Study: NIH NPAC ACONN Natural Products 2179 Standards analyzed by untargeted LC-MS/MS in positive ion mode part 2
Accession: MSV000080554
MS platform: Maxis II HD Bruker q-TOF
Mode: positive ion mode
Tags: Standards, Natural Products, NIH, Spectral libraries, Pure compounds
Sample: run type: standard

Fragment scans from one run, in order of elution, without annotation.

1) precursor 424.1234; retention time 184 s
84.9601 178
98.9742 407
116.9856 570
129.0710 110
134.9784 106
134.9966 349
141.0710 99
142.0766 119
147.0790 122
153.0074 448
157.0696 109
159.0792 115
161.0556 104
162.9736 229
169.0981 149
171.0836 90
176.9911 619
180.9841 266
193.1033 94
195.0007 999
197.0950 87
198.9936 170
213.0090 577
244.1257 105
255.0057 270
269.1398 145
277.0846 101
295.0960 159

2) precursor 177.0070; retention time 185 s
76.9962 39
77.9885 32
86.0031 384
86.9928 184
87.9946 76
95.0091 999
96.0056 277
97.0032 80
97.9978 39
104.0143 526
105.0131 199
106.9989 68
107.9997 48
108.9939 70
116.0054 233
117.0045 191
117.9995 112
118.9961 32
125.0100 119
126.0094 44
146.0080 79
147.0054 133

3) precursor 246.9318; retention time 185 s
78.9951 49
90.9039 90
99.0063 101
105.9171 41
106.9903 33
108.9134 83
118.9129 39
125.0016 280
125.9735 84
126.8613 43
140.9977 169
143.0121 280
143.9832 237
153.8945 506
154.8937 47
159.0069 999
168.9179 484
168.9911 358
171.9052 561
171.9787 31
185.0027 32
186.9290 883
187.0027 472
189.9138 111
190.9091 33
191.9172 52
204.9361 54
205.0974 31

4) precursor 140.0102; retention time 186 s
77.9863 298
78.9881 241
79.0206 185
79.9725 279
79.9861 301
80.9927 152
97.0082 809
99.0031 999
104.9552 170
106.9646 145
107.0082 313
110.0023 179
117.0117 178
120.9740 145
122.9828 153
125.0022 195
125.9691 168
127.9897 560

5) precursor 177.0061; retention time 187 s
77.9898 55
86.0029 260
86.9957 171
87.9934 47
91.0542 42
95.0092 999
96.0063 239
97.0052 104
97.9989 31
104.0144 349
105.0128 107
106.0096 36
107.0001 59
108.9933 62
116.0056 220
117.0037 121
118.0031 49
125.0125 56
126.0094 169
146.0057 31
147.0051 71

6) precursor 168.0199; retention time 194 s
69.9955 54
77.0078 59
78.0163 56
79.0023 97
83.9836 122
86.0061 51
90.9021 64
91.9804 142
100.0001 814
101.0066 100
101.0622 57
101.9972 399
102.9553 64
104.9664 61
105.0141 96
108.0176 999
108.9597 72
109.0060 200
109.9867 73
110.0081 181
111.0044 113
113.0112 59
117.0220 99
120.9780 76
137.0002 74
138.0191 458
138.9918 221
151.9965 76

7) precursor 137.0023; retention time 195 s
71.0087 42
76.9990 88
77.9875 265
78.0182 37
78.9773 73
86.0043 387
86.9506 32
86.9920 730
87.9138 34
88.0007 79
91.9848 39
95.0091 999
95.9980 474
97.0029 182
99.0058 87
102.9540 55
104.0152 390
107.0050 34
107.9893 49
116.0062 119
117.9987 37

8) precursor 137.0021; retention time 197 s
71.0061 47
73.0113 50
76.9989 78
77.9876 223
78.9902 33
86.0025 271
86.0797 33
86.9923 956
87.0197 41
87.1001 32
87.9288 49
95.0087 999
95.9977 786
96.9984 71
97.0107 67
99.0050 46
103.8973 53
104.0141 527
107.9918 71
109.0034 38
116.0075 162
116.9946 85
125.0096 45
126.0106 46

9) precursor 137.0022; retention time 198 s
74.0119 33
76.9971 42
77.9884 149
86.0027 192
86.9926 883
87.0818 46
87.9234 69
87.9837 32
87.9958 45
95.0093 599
95.9984 999
99.0049 124
100.9918 33
102.9564 34
104.0150 260
107.0029 53
107.9924 71
109.9921 32
116.0057 257
125.0114 50

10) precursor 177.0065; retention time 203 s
76.9967 36
77.9956 33
86.0032 268
86.9925 66
87.0036 72
87.9972 67
91.0543 85
95.0089 999
96.0064 295
97.0045 74
104.0145 476
105.0135 109
106.9989 56
108.9962 42
116.0048 216
117.0059 121
117.9998 185
125.0106 83
126.0037 40
146.0078 32
147.0056 85

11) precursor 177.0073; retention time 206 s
76.9973 67
78.9937 31
86.0028 357
87.0004 147
87.9991 90
88.9944 34
95.0087 999
96.0062 283
97.0052 90
104.0138 410
105.0121 71
107.0016 59
108.9946 99
116.0049 125
117.0027 117
118.0000 104
125.0116 93
126.0086 136
146.0063 82
147.0049 97

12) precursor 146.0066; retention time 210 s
70.9559 145
77.9880 368
85.9984 496
86.9939 607
88.9665 176
89.9634 170
90.9473 232
92.9555 145
95.0077 999
95.9799 173
97.0029 160
104.0133 630
105.0163 239
106.9829 154
107.9233 196
116.0052 152
116.9059 363
117.9841 137
118.9201 104
120.0109 239
124.9344 123
125.0103 151
132.9255 129
134.9197 384
136.9185 277
138.9295 202

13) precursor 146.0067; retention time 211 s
70.9570 56
72.9343 140
73.9363 93
77.9870 417
79.0188 78
86.0024 383
86.9913 564
87.9943 103
88.9021 54
88.9504 101
89.9205 101
90.9474 191
91.9745 99
95.0084 999
95.9809 102
96.9978 78
98.9923 59
104.0137 474
108.0075 97
117.9133 53
117.9961 62
129.0080 76
134.9181 288
135.9090 65
137.9163 44
137.9433 142
138.9744 49
144.0587 55

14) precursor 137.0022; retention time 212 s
73.9869 61
74.9856 61
77.9869 519
78.0417 47
86.0037 647
86.9369 41
86.9928 999
87.9263 88
87.9901 80
88.0025 76
95.0095 791
95.9987 897
98.0020 40
100.9810 56
102.9558 41
104.0132 371
108.0095 112
116.0074 131
116.9969 45
120.0004 47
120.9616 135
120.9810 60
125.0106 193

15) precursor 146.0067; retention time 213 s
70.9440 69
70.9587 85
72.9378 292
77.9882 585
78.9903 175
86.0031 169
86.9906 322
87.0887 68
88.9621 103
90.9437 97
91.9790 91
95.0076 999
95.9980 420
97.0035 204
100.9440 74
104.0147 851
105.0134 190
107.9238 117
107.9529 146
108.9582 91
115.9922 145
116.0076 146
116.9093 60
120.9659 65
125.0156 83
128.0540 65
129.0091 63
134.9189 467

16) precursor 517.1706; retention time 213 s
183.0284 91
271.0610 86
283.0621 82
284.0682 192
296.0671 116
299.0535 88
309.0786 80
311.0561 112
312.0635 230
313.0707 180
314.0791 115
327.0543 84
327.0875 313
328.0952 81
329.1031 108
341.0669 129
342.0729 145
356.0904 84
357.0993 999
358.1024 156
367.1199 82
398.1387 94
413.1611 536
414.1667 127
431.1728 232
473.1837 648
474.1870 130
517.1737 836

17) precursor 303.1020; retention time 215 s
79.0193 382
81.0318 389
95.0090 999
104.0145 464
116.0080 553
121.1007 303
125.0104 361
126.0129 201
129.0723 327
134.9819 346
152.9928 586
155.0402 324
157.1015 246
159.1031 202
159.1212 252
170.9970 263
193.0742 320
205.0396 285
225.0771 211
229.0437 235
245.0796 246
246.0846 255
247.1006 297
249.1205 215
259.0851 207
263.1028 295
265.0432 257
291.1250 225

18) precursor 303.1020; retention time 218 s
79.0202 626
81.0334 873
86.0048 469
91.0553 226
95.0090 223
105.0691 327
116.0066 539
121.0637 222
125.0108 482
134.9789 251
143.0009 222
152.9903 999
155.0257 370
165.0065 647
171.0014 279
205.0388 436
215.0381 321
225.0888 364
234.0968 326
235.0967 273
243.0726 241
245.0474 237
248.0370 367
249.1156 296
273.1219 229
281.1310 245
287.0572 278
300.1285 239

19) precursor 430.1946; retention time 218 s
79.0199 169
93.0695 294
95.0876 163
105.0706 280
107.0916 167
119.0728 193
121.0993 272
133.1005 177
145.1026 170
152.9897 156
157.1003 182
187.0258 151
189.0415 149
206.0555 163
212.0865 151
223.0660 179
227.1065 155
232.2895 166
297.1927 263
309.1275 249
315.1972 196
327.0954 156
327.1576 231
328.1733 273
387.1584 482
389.1685 999
390.1564 241
405.1957 174

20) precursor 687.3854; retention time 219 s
85.0286 166
149.1389 157
159.1144 150
183.1235 127
187.1529 142
208.2036 175
214.9889 120
221.1215 188
255.1455 263
271.2377 130
307.1300 129
315.1165 137
315.1926 154
319.1373 172
337.1773 210
346.0611 138
349.1446 120
349.2115 200
355.1867 999
357.1733 189
372.2388 135
405.2503 138
407.0380 188
407.1806 135
414.1992 163
461.1517 121
644.1491 121
667.0797 126

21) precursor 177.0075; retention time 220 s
76.9986 51
86.0022 278
86.9925 84
91.0536 85
95.0094 999
96.0061 212
97.0045 97
104.0146 326
105.0136 110
116.0061 234
117.0038 230
118.0013 75
118.9917 38
125.0123 145
126.0096 60
146.0099 33
147.0044 76

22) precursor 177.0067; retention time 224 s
76.9986 73
77.9878 89
86.0025 309
86.9937 177
88.0000 105
95.0084 999
96.0066 329
97.0061 185
104.0141 519
105.0122 126
106.0027 30
107.0025 66
107.9926 49
108.0061 40
108.9963 123
116.0058 257
117.0034 241
117.9991 157
118.9973 36
125.0117 140
126.0097 70
146.0078 67
147.0075 154

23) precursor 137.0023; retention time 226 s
72.9260 66
76.9939 51
77.9872 387
80.0091 37
86.0027 318
86.9912 708
87.0984 51
87.9341 56
87.9968 52
94.9729 61
95.0087 999
95.0806 62
95.9791 33
96.0007 796
97.0036 55
99.0052 46
103.0240 42
104.0154 502
105.0041 89
107.9892 106
108.9908 55
116.0043 83
125.0116 104
126.8862 37

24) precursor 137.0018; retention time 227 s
76.9986 59
77.9868 261
79.0205 107
80.0109 74
86.0025 463
86.9912 561
87.0451 58
87.0903 78
87.9287 46
87.9887 177
92.0478 81
94.9722 75
95.0078 817
95.9971 999
96.1166 32
97.0026 135
103.9166 36
104.0139 699
106.9997 71
107.1043 131
108.0148 97
116.0074 252
120.9598 65
125.0091 53

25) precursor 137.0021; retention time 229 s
76.9945 170
77.9672 73
77.9850 361
78.0119 61
86.0013 387
86.8625 32
86.9921 562
87.0158 57
88.0494 53
94.9814 45
95.0100 999
95.9998 741
97.9395 37
98.9949 55
102.9541 40
104.0141 564
105.9182 47
107.0013 126
116.0094 141
125.0037 79

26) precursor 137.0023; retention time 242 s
74.9755 140
77.9869 214
85.9791 160
86.0039 117
86.9919 999
87.9287 112
87.9965 151
94.9911 87
95.0094 302
95.9991 482
99.9678 93
104.0155 218
105.0784 69
118.0013 89

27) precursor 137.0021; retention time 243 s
77.9686 90
77.9864 205
86.0041 245
86.9946 299
87.9997 182
89.8758 31
90.8759 73
91.9437 79
95.0096 999
95.9981 385
97.0056 72
97.9941 80
104.0109 75
113.0154 99
116.0065 269
120.9718 36

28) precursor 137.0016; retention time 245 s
76.8972 168
77.9860 228
86.0023 203
86.9930 999
95.0089 765
95.9998 885
97.0019 208
102.0003 180
102.9499 235
104.0120 799
116.1263 176
118.9464 125

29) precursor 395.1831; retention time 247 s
79.0200 732
81.0324 83
107.0866 167
119.0864 140
135.0808 43
140.1607 100
153.0903 43
165.0225 40
175.1141 45
176.1147 50
177.1319 60
201.1275 38
215.0421 51
254.1793 91
257.0124 50
269.9172 81
271.2105 54
275.1527 50
277.1305 78
289.2235 92
293.1617 92
296.1841 33
299.2029 62
309.1241 85
317.2101 228
335.1707 73
355.1801 38
395.1808 999

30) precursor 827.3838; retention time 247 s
391.1789 33
409.1920 306
410.1956 63
427.1970 37
433.1736 74
451.1801 191
452.1965 49
469.1938 999
470.1963 194
471.2023 68
511.1866 365
512.1937 68
529.1928 260
530.1995 36

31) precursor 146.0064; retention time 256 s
77.9886 263
78.0125 240
80.9757 135
86.0044 690
86.9918 474
89.9384 318
90.9454 182
95.0083 999
95.9978 508
104.0144 588
109.0121 462
114.0481 210
116.9120 102
117.0036 238
130.0062 130
133.9769 85

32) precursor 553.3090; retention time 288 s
79.0236 74
147.1235 64
175.0201 60
225.0436 136
251.0475 999
252.0492 162
269.0526 35
285.0074 52
299.0615 86
307.1104 468
308.1093 89
355.0699 47
363.1724 875
364.1782 121
419.2341 641
420.2388 102
475.3001 350
476.3061 79

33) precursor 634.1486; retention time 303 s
74.0455 11
75.0491 10
79.0219 8
193.9562 9
225.0318 8
227.0459 12
228.0037 7
230.0325 7
264.2304 9
284.1994 6
289.0184 19
301.0529 14
302.0648 12
303.0568 8
304.0327 7
355.0776 9
358.0617 22
364.0133 7
381.2876 7
422.3448 7
462.0195 10
465.1428 7
475.1742 11
599.1094 7
615.4434 7
618.9572 12
629.5879 7
634.1532 999

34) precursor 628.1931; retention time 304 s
73.0460 90
91.0578 319
149.0433 87
167.0555 178
223.0638 416
225.0430 999
226.0430 163
227.0240 45
266.9993 51
281.0508 104
283.0278 128
285.0097 539
286.0102 105
287.0110 47
297.0833 94
299.0631 842
300.0676 153
301.0598 84
355.0717 662
356.0713 208
357.0652 57
359.0305 217
371.1004 392
372.1047 115
373.0975 68
429.0931 56
430.0968 49
445.1213 51

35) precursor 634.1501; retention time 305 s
109.1026 37
121.1028 38
160.1274 46
162.9034 37
201.0768 46
201.1274 55
210.9398 21
239.9649 49
242.8424 36
263.1092 45
283.0494 34
300.7883 36
301.0832 36
311.2958 36
317.1227 35
335.8246 50
347.8327 58
350.8391 45
365.1347 39
376.8002 30
383.1176 33
394.8786 30
395.3324 48
482.2330 44
550.1498 24
556.0700 31
617.2330 25
634.1530 999

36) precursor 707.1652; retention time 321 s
91.0572 6
149.0490 6
223.0645 14
225.0450 14
226.0471 9
227.0421 22
283.0531 6
285.0275 6
286.0240 6
288.0074 6
299.0610 5
300.0613 7
303.0596 6
355.0812 6
356.0704 8
357.0690 6
358.0734 14
359.0331 9
361.0352 7
373.0926 9
431.0892 7
433.0906 7
441.2938 5
447.1197 6
449.1144 5
707.1711 999

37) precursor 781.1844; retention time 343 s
73.0471 999
87.1030 433
139.0380 374
149.1309 357
185.8367 344
228.0275 588
241.0298 337
261.1827 364
268.8299 408
283.0490 507
284.8161 564
301.0590 401
311.1444 482
328.0381 647
344.0064 335
356.0823 416
358.0590 502
359.0639 352
362.0224 426
387.0854 384
390.7790 325
403.1215 396
413.1634 440
447.1117 524
559.0410 490
683.3103 325
715.2136 340
779.5154 588

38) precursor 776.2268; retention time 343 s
73.0457 288
91.0571 142
149.0442 170
167.0608 125
223.0659 375
225.0472 607
226.0333 99
227.0317 151
239.1032 147
281.0503 103
283.0362 145
285.0106 570
286.0099 239
299.0606 999
300.0649 232
303.0164 252
341.0166 146
342.9853 161
355.0741 473
356.0675 266
357.0655 191
359.0311 446
371.1042 523
372.1108 161
429.0905 176
445.1155 178
446.1166 136
503.1056 105

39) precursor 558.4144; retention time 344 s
105.0768 29
106.0781 30
133.1052 66
137.0594 42
143.0897 155
144.0858 37
149.0583 29
161.0961 263
163.0812 40
171.0800 67
174.0674 346
175.0670 35
187.0721 35
187.0982 30
188.0807 38
189.0914 838
190.0572 42
190.0944 97
199.0798 38
205.0848 110
215.1077 115
216.1112 40
227.1122 81
282.3178 520
283.3230 59
370.3320 77
512.4156 47
558.4198 999

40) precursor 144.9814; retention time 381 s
71.0629 107
80.9399 45
90.9329 40
98.9524 105
121.9655 999
131.9603 489
132.9613 47

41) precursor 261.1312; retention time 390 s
90.9771 36
109.0249 37
116.9727 35
121.0663 54
124.9374 47
130.0745 32
132.0468 37
133.9672 42
136.0905 31
146.0988 49
147.0806 39
152.9827 50
156.9540 52
170.9968 93
174.0658 56
176.0001 83
194.0046 71
198.9618 62
198.9807 68
200.0714 40
200.9438 35
210.8786 35
217.0619 50
228.8903 31
235.0778 54
246.9002 38
255.0121 59
261.1307 999

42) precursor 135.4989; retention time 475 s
71.9327 138
72.9161 120
72.9380 362
74.9519 64
77.9881 229
79.8829 79
86.0014 182
86.9934 367
87.9072 74
87.9950 100
88.9652 90
90.9334 49
90.9475 258
91.0318 55
94.9774 92
95.0090 999
95.9979 291
97.0077 109
100.9387 45
102.9567 88
104.0142 348
106.9300 83
107.9884 94
108.9580 147
109.1151 45
118.9216 56
125.0116 104
126.9633 45

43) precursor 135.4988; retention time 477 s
72.9356 366
74.9733 85
77.9852 80
86.0035 299
86.9674 126
86.9930 999
87.0651 54
90.9484 453
91.9519 141
95.0088 953
95.1281 67
95.9982 734
100.9122 61
100.9391 136
104.0155 371
105.0090 112
105.9527 53
107.9642 81
108.9522 152
116.0076 48
116.9106 59
117.9724 66
118.9453 46
119.9454 55
120.9351 73
125.9669 71
126.9764 109
132.9238 55

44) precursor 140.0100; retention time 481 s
70.9291 114
78.9953 433
80.9892 131
82.9507 196
87.0445 97
88.9885 114
90.9879 241
92.9861 97
97.0076 999
99.0038 478
101.0055 88
102.9829 123
104.9566 164
110.0088 115
115.0175 76
117.9700 178
118.9940 69
119.0137 143
122.9725 100
124.9649 598
124.9927 74
127.9871 90
129.9651 99
130.9784 140
131.9966 112

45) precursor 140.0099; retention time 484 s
78.9955 273
80.0191 59
80.9279 75
80.9899 189
86.0069 94
88.9894 101
90.9877 164
95.0283 64
97.0063 527
98.9702 67
99.0030 999
104.9613 49
104.9787 69
106.0154 118
109.9543 82
109.9758 97
111.0011 114
117.0172 61
119.0038 55
119.9951 65
121.9608 53
122.0229 56
122.9407 54
124.9644 390
126.9838 114
127.9537 99

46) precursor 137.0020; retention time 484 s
74.0148 32
76.9960 82
77.9874 235
86.0028 261
86.9927 592
87.9260 31
87.9970 47
90.0010 42
95.0096 999
95.9990 720
97.0019 45
102.9519 50
104.0147 435
107.0019 43
116.0057 117
125.0100 71

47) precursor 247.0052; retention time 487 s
90.9033 167
108.9137 41
109.9788 84
125.0019 331
125.9758 103
140.9966 214
143.0129 558
143.9840 335
153.8949 223
157.0069 32
159.0071 999
160.0053 41
168.9179 309
168.9906 331
171.9049 250
186.9280 622
187.0012 829
188.0019 46
189.9169 116
204.9442 110

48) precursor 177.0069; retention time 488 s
77.9880 82
78.9921 47
86.0030 342
86.9934 109
87.9955 80
95.0091 999
96.0054 272
97.0052 98
104.0145 527
105.0120 90
107.0011 38
107.9991 47
116.0061 189
117.0028 188
118.0008 118
125.0112 113
126.0090 55
146.0082 87
147.0053 133
174.9827 38

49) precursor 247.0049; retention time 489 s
90.9041 107
108.9688 49
109.9773 140
125.0013 158
125.9732 80
127.9871 39
140.9961 150
142.9806 47
143.0122 556
143.9823 363
153.8952 173
157.0141 47
158.9703 42
159.0082 999
168.9173 260
168.9909 284
171.9042 278
172.9061 41
185.0052 35
186.9283 450
187.0018 688
188.0075 34
189.9144 106

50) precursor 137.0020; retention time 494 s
72.9399 82
74.9782 74
76.9964 189
77.9869 303
80.0124 54
86.0017 140
86.0630 67
86.9924 999
87.9306 94
89.9995 105
95.0096 932
95.9986 936
100.0155 95
100.8573 35
102.9529 45
104.0129 692
116.0059 243
117.9926 58
125.0103 113
134.9221 43

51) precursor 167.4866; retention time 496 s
72.9344 260
78.0121 219
79.0220 195
90.9485 490
92.9945 172
97.0081 183
100.0013 534
100.9907 126
101.9971 577
102.9690 130
108.0165 637
108.9568 151
109.0080 200
111.0029 228
117.9348 94
119.9333 189
123.9911 115
133.9127 117
134.9186 684
134.9563 999
138.0144 158
138.9471 111
138.9911 156
150.9525 181
151.9995 116
152.9306 118
152.9676 687
155.9514 161
